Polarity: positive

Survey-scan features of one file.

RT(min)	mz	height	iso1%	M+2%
14.79	687.299	1.1e2	46	-
14.79	657.298	5.6e1	-	-
14.79	509.188	4.0e1	-	-
14.79	237.217	3.9e1	-	-
14.80	685.285	9.4e1	59	-
14.80	658.295	4.9e1	-	-
14.80	665.399	4.3e1	-	-
14.81	313.271	7.0e1	-	-
14.81	736.490	5.3e1	-	-
14.81	746.477	4.9e1	-	-
14.81	808.538	4.2e1	72	-
14.82	451.274	5.3e1	-	-
14.82	317.209	4.4e1	-	-
14.82	270.280	1.2e2	-	-
14.82	584.436	8.6e1	-	-
14.82	686.285	6.1e1	-	-
14.82	879.511	5.1e1	-	-
14.82	244.950	4.5e1	-	-
14.82	508.187	4.4e1	-	-
14.82	1083.890	4.0e1	-	-
14.83	745.483	1.0e2	-	-
14.83	955.453	7.2e1	-	-
14.83	313.274	7.1e1	-	-
14.83	672.415	6.6e1	-	-
14.83	773.501	4.9e1	-	-
14.83	632.403	4.7e1	-	-
14.84	785.483	1.8e2	-	-
14.84	732.557	4.6e1	-	-
14.84	708.466	4.3e1	-	-
14.85	381.237	6.4e1	-	-
14.85	899.534	5.8e1	-	-
14.86	494.323	1.4e2	-	-
14.86	149.024	8.5e1	-	-
14.86	631.399	6.5e1	-	-
14.86	607.298	5.4e1	-	-
14.86	736.484	4.7e1	-	-
14.87	605.112	1.1e2	38	52
14.87	786.485	9.7e1	44	-
14.87	597.486	7.8e1	-	-
14.87	269.176	6.1e1	-	-
14.87	229.142	6.1e1	-	-
14.87	585.440	5.0e1	-	-
14.87	169.024	4.4e1	-	-
14.87	672.425	6.3e1	-	-
14.87	433.264	5.6e1	-	-
14.87	403.153	4.8e1	-	-
14.88	975.575	6.3e1	-	-
14.88	555.168	5.5e1	-	-
14.88	712.452	5.5e1	70	-
14.88	533.339	4.8e1	-	-
14.88	675.285	4.2e1	-	-
14.89	480.307	1.0e2	-	-
14.89	954.458	6.0e1	-	-
14.89	709.479	5.9e1	-	-
14.89	656.283	5.8e1	-	-
14.89	381.245	5.3e1	-	-
14.89	738.506	4.6e1	-	-
14.90	450.267	1.6e2	-	-
14.90	803.479	4.8e1	-	-
14.91	595.471	9.5e1	-	-
14.91	601.424	6.3e1	-	-
14.91	243.882	6.2e1	-	-
14.91	765.465	5.9e1	-	-
14.91	544.192	5.4e1	-	-
14.91	749.485	5.2e1	-	-
14.91	879.505	5.2e1	-	-
14.91	730.478	4.4e1	-	-
14.92	472.249	1.9e2	-	-
14.92	608.268	1.4e2	-	-
14.92	597.476	9.3e1	-	-
14.92	673.282	5.5e1	-	-
14.92	169.027	4.6e1	-	-
14.92	710.480	4.2e1	-	-
14.93	572.477	7.7e1	-	-
14.93	339.280	7.5e1	-	-
14.93	920.513	6.6e1	43	-
14.93	585.218	5.0e1	-	-
14.93	473.245	4.5e1	-	-
14.93	281.245	9.9e1	-	-
14.93	506.190	9.0e1	-	-
14.93	337.167	8.4e1	-	-
14.93	585.211	5.5e1	-	-
14.93	245.222	5.0e1	-	-
14.93	712.463	4.9e1	-	-
14.93	339.159	4.8e1	-	-
14.93	613.472	4.2e1	-	-
14.93	802.469	4.0e1	-	-
14.94	748.481	9.8e1	-	-
14.94	975.559	8.6e1	-	-
14.94	794.516	6.0e1	-	-
14.94	385.343	4.6e1	-	-
14.96	642.276	4.8e1	-	-
14.98	679.195	1.3e2	45	-
14.98	1229.538	1.2e2	78	37
14.98	720.266	8.1e1	-	-
14.98	1298.456	4.6e1	-	-
14.98	1255.520	1.5e2	108	-
14.98	1091.513	1.3e2	69	28
14.98	683.260	1.1e2	-	-
14.98	645.265	8.7e1	-	-
14.98	707.248	7.1e1	-	-
14.98	1297.486	6.9e1	-	-
14.98	733.276	6.7e1	-	-
14.98	693.275	6.5e1	-	-
14.98	698.265	6.1e1	-	-
14.98	621.657	4.6e1	-	-
14.98	1261.591	4.2e1	-	-
14.99	1307.529	9.8e1	71	-
14.99	1276.550	8.7e1	-	-
14.99	722.283	7.7e1	-	-
14.99	727.172	6.2e1	-	-
14.99	959.852	4.7e1	87	-
14.99	723.269	4.4e1	-	-
14.99	758.268	4.2e1	-	-
15.00	1279.499	2.1e2	75	-
15.00	726.279	1.8e2	-	-
15.00	1244.045	1.6e2	-	-
15.00	710.280	1.4e2	-	-
15.00	1289.521	1.1e2	77	94
15.00	702.268	1.0e2	-	-
15.00	679.201	1.0e2	-	-
15.00	676.277	7.4e1	-	-
15.00	697.276	7.1e1	-	-
15.00	1272.509	6.8e1	-	-
15.00	706.278	6.1e1	-	-
15.00	738.275	5.9e1	-	-
15.00	736.269	5.7e1	-	-
15.00	662.291	5.3e1	-	-
15.00	1311.518	5.1e1	-	-
15.00	678.305	4.7e1	-	-
15.00	1314.543	4.7e1	85	-
15.01	699.269	1.8e2	47	-
15.01	1273.527	1.4e2	85	-
15.01	691.256	1.0e2	-	-
15.01	1260.547	9.7e1	-	-
15.01	681.254	9.0e1	-	-
15.01	697.264	7.9e1	-	-
15.01	729.175	7.4e1	-	-
15.01	138.979	6.5e1	-	-
15.01	1305.523	5.9e1	53	-
15.01	609.469	5.8e1	-	-
15.01	627.781	5.7e1	-	-
15.01	749.279	5.2e1	-	-
15.01	1240.068	4.8e1	-	-
15.01	140.977	4.5e1	-	-
15.01	108.905	4.4e1	-	-
15.01	758.279	4.2e1	-	-
15.02	626.072	2.0e2	55	-
15.02	1275.543	1.4e2	-	-
15.02	675.259	6.5e1	-	-
15.02	589.247	6.1e1	-	-
15.02	959.358	4.6e1	87	-
15.02	1282.517	4.5e1	-	-
15.03	721.276	1.8e2	-	-
15.03	640.287	1.4e2	-	-
15.03	1255.509	1.3e2	-	-
15.03	1277.537	5.6e1	52	-
15.03	1573.836	4.3e1	-	-
15.04	701.267	1.9e2	-	-
15.04	727.277	1.2e2	-	-
15.04	742.268	9.4e1	67	-
15.04	720.260	9.2e1	-	-
15.04	684.260	8.0e1	-	-
15.04	1347.451	6.7e1	101	-
15.04	1323.518	5.3e1	-	-
15.04	666.265	5.2e1	-	-
15.04	623.720	1.7e2	-	-
15.04	715.266	1.1e2	54	95
15.04	682.266	9.4e1	-	-
15.04	735.254	9.1e1	-	-
15.04	678.293	5.4e1	-	-
15.04	744.283	4.9e1	-	-
15.04	619.444	4.7e1	-	-
15.04	713.293	4.7e1	-	-
15.04	732.254	4.3e1	-	-
15.04	740.286	4.1e1	-	-
15.04	1261.572	4.0e1	-	-
15.05	668.261	1.2e2	-	-
15.05	692.271	1.1e2	-	-
15.05	711.290	7.2e1	-	-
15.05	753.267	5.0e1	-	-
15.06	615.409	1.9e2	-	-
15.06	626.786	1.3e2	-	-
15.06	667.261	1.2e2	-	-
15.06	691.265	1.1e2	-	-
15.06	737.273	9.7e1	-	-
15.06	727.184	7.4e1	-	-
15.06	728.291	7.0e1	-	-
15.06	731.260	6.6e1	-	-
15.06	601.425	4.8e1	-	-
15.06	1306.537	4.0e1	-	-
15.07	115.965	1.3e2	-	-
15.07	700.279	9.1e1	-	-
15.07	682.253	7.1e1	-	-
15.07	613.468	6.4e1	-	-
15.07	117.961	5.0e1	-	-
15.07	751.265	4.8e1	-	-
15.07	145.956	4.3e1	-	-
15.08	686.261	2.0e2	-	-
15.08	705.271	1.3e2	-	-
15.08	693.278	9.3e1	-	-
15.08	624.911	9.1e1	-	-
15.08	641.283	8.7e1	-	-
15.08	762.209	6.0e1	-	-
15.08	706.289	5.7e1	-	-
15.08	140.985	4.9e1	-	-
15.08	749.266	4.1e1	-	-
15.09	720.270	1.1e2	-	-
15.09	665.265	9.2e1	-	-
15.09	729.186	7.1e1	-	-
15.09	101.507	5.7e1	-	-
15.09	1383.757	5.2e1	120	-
15.09	628.287	5.7e1	-	-
15.09	401.704	4.5e1	-	-
15.10	755.505	7.0e1	-	-
15.10	182.965	5.8e1	-	-
15.10	497.244	4.8e1	-	-
15.11	991.548	1.5e2	55	-
15.11	815.445	4.9e1	-	-
15.11	339.283	4.6e1	-	-
15.11	984.589	4.2e1	-	-
15.12	799.458	1.7e2	63	-
15.12	755.494	8.7e1	-	-
15.12	496.245	6.8e1	52	-
15.13	727.475	2.0e2	52	-
15.13	759.432	1.4e2	-	-
15.13	808.551	1.0e2	-	-
15.13	756.532	9.8e1	-	-
15.13	709.470	9.3e1	-	-
15.13	313.272	9.2e1	-	-
15.13	595.470	8.6e1	-	-
15.13	760.456	7.8e1	-	-
15.13	971.605	5.5e1	-	-
15.13	758.563	5.4e1	-	-
15.13	533.344	5.3e1	-	-
15.13	737.484	5.2e1	-	-
15.13	869.410	5.1e1	-	-
15.13	762.489	4.4e1	-	-
15.13	451.275	4.3e1	-	-
15.14	794.521	1.8e2	50	-
15.14	401.199	1.2e2	-	-
15.14	273.257	9.1e1	-	-
15.14	729.449	8.5e1	-	-
15.14	719.413	8.1e1	-	-
15.14	754.475	7.4e1	-	-
15.14	607.287	6.0e1	-	-
15.14	731.460	5.8e1	-	-
15.14	402.200	5.4e1	-	-
15.14	539.366	5.3e1	-	-
15.14	586.436	4.0e1	-	-
15.15	897.525	1.1e2	59	-
15.15	720.385	6.0e1	-	-
15.15	679.372	5.8e1	-	-
15.15	691.449	5.8e1	-	-
15.15	557.388	4.7e1	-	-
15.15	953.458	4.2e1	-	-
15.15	450.270	8.6e1	-	-
15.15	793.449	8.5e1	-	-
15.15	397.165	7.1e1	-	-
15.15	636.423	6.2e1	-	-
15.15	919.505	5.8e1	-	-
15.15	243.884	5.8e1	-	-
15.15	724.484	4.7e1	-	-
15.16	845.487	1.2e2	-	-
15.16	263.239	6.9e1	-	-
15.16	494.320	6.7e1	-	-
15.16	399.165	6.2e1	-	-
15.16	761.474	5.6e1	-	-
15.16	605.113	5.4e1	-	-
15.16	766.471	5.3e1	-	-
15.16	184.986	5.1e1	-	-
15.16	676.297	4.9e1	-	-
15.16	242.956	4.6e1	-	-
15.16	840.547	4.2e1	-	-
15.16	949.524	4.2e1	-	-
15.16	650.437	4.1e1	-	-
15.17	487.221	1.7e2	26	19
15.17	715.210	5.4e1	-	-
15.17	649.414	5.1e1	-	-
15.17	585.213	5.0e1	-	-
15.17	433.266	4.8e1	-	-
15.17	738.503	4.6e1	-	-
15.17	766.485	4.5e1	-	-
15.17	716.523	4.0e1	-	-
15.18	658.297	1.5e2	-	-
15.18	991.537	8.7e1	-	-
15.18	825.552	7.7e1	-	-
15.18	100.011	7.6e1	-	-
15.18	707.459	6.9e1	69	-
15.18	101.009	6.2e1	-	-
15.19	673.283	1.5e2	-	-
15.19	765.470	9.6e1	-	-
15.19	627.461	7.8e1	-	-
15.19	529.392	7.2e1	-	-
15.19	790.503	6.3e1	-	-
15.19	719.273	5.8e1	-	-
15.19	726.495	4.7e1	-	-
15.19	637.432	4.0e1	-	-
15.20	685.276	1.5e2	-	-
15.20	595.467	1.0e2	-	-
15.20	692.293	8.3e1	-	-
15.20	711.374	4.9e1	-	-
15.20	381.231	4.9e1	-	-
15.20	653.248	2.1e2	-	-
15.20	668.281	1.6e2	-	-
15.20	774.518	1.2e2	40	-
15.20	605.242	1.1e2	-	-
15.20	397.160	7.5e1	-	-
15.20	846.482	7.1e1	-	-
15.20	712.439	7.0e1	-	-
15.20	601.421	6.5e1	-	-
15.20	149.025	6.5e1	-	-
15.20	736.491	5.3e1	-	-
15.20	269.175	4.6e1	-	-
15.20	840.527	4.5e1	-	-
15.20	557.169	3.9e1	-	-
15.21	686.287	1.3e2	-	-
15.21	1209.507	1.1e2	-	-
15.21	617.419	9.8e1	-	-
15.21	707.269	8.2e1	-	-
15.21	707.472	8.0e1	40	-
15.21	968.589	7.7e1	71	-
15.21	138.979	7.7e1	-	-
15.21	701.277	7.6e1	48	-
15.21	633.419	6.8e1	51	-
15.21	229.142	5.3e1	-	-
15.22	691.290	1.6e2	-	-
15.22	824.551	1.2e2	-	-
15.22	686.274	9.6e1	-	-
15.22	627.470	8.5e1	-	-
15.22	676.277	8.4e1	-	-
15.22	265.109	7.2e1	-	-
15.22	272.116	7.0e1	57	-
15.22	673.425	5.3e1	-	-
15.22	708.281	4.6e1	-	-
15.22	1242.557	4.6e1	-	-
15.22	1211.530	4.4e1	-	-
15.22	391.283	4.2e1	-	-
15.23	609.451	1.7e2	49	-
15.23	600.429	1.3e2	49	-
15.23	789.499	1.2e2	-	-
15.23	763.468	5.4e1	-	-
15.24	800.457	1.3e2	-	-
15.24	654.254	1.0e2	-	-
15.24	143.959	7.3e1	-	-
15.24	606.250	4.9e1	-	-
15.24	709.286	4.9e1	-	-
15.25	752.491	1.3e2	-	-
15.25	689.283	1.2e2	-	-
15.25	638.262	9.5e1	-	-
15.25	661.275	8.4e1	-	-
15.25	968.601	6.7e1	82	-
15.25	143.961	6.2e1	-	-
15.25	797.515	5.9e1	-	-
15.25	295.121	5.0e1	-	-
15.25	339.282	4.3e1	-	-
15.25	599.249	4.1e1	-	-
15.26	799.443	2.0e2	-	-
15.26	796.527	1.1e2	-	-
15.26	590.487	8.1e1	-	-
15.26	762.481	7.6e1	-	-
15.26	806.535	7.2e1	-	-
15.26	658.266	2.0e2	-	-
15.26	596.007	2.0e2	88	-
15.26	639.270	1.8e2	-	-
15.26	1213.544	1.7e2	91	-
15.26	597.487	1.3e2	48	-
15.26	628.284	1.2e2	-	-
15.26	757.420	7.8e1	-	-
15.26	1181.514	5.7e1	68	-
15.26	111.519	5.1e1	-	-
15.27	595.013	2.0e2	-	-
15.27	593.992	1.9e2	-	-
15.27	671.272	1.7e2	-	-
15.27	640.269	1.4e2	-	-
15.27	608.264	1.4e2	-	-
15.27	638.270	1.0e2	-	-
15.27	631.236	7.9e1	-	-
15.27	597.188	7.9e1	-	-
15.27	680.259	7.6e1	-	-
15.27	690.267	6.1e1	-	-
15.27	705.261	5.2e1	-	-
15.27	650.199	4.6e1	-	-
15.28	607.264	1.7e2	-	-
15.28	761.484	1.4e2	-	-
15.28	594.655	9.0e1	-	-
15.28	828.526	5.7e1	-	-
15.28	555.370	4.3e1	-	-
15.28	726.507	3.9e1	-	-
15.29	1185.545	1.5e2	74	31
15.29	276.267	1.4e2	-	-
15.29	615.255	1.4e2	49	-
15.29	649.205	6.0e1	-	-
15.29	693.274	5.4e1	-	-
15.29	140.983	4.7e1	-	-
15.29	277.270	4.6e1	-	-
15.29	665.405	4.5e1	-	-
15.30	572.466	6.9e1	-	-
15.30	740.506	6.6e1	-	-
15.30	629.271	5.9e1	-	-
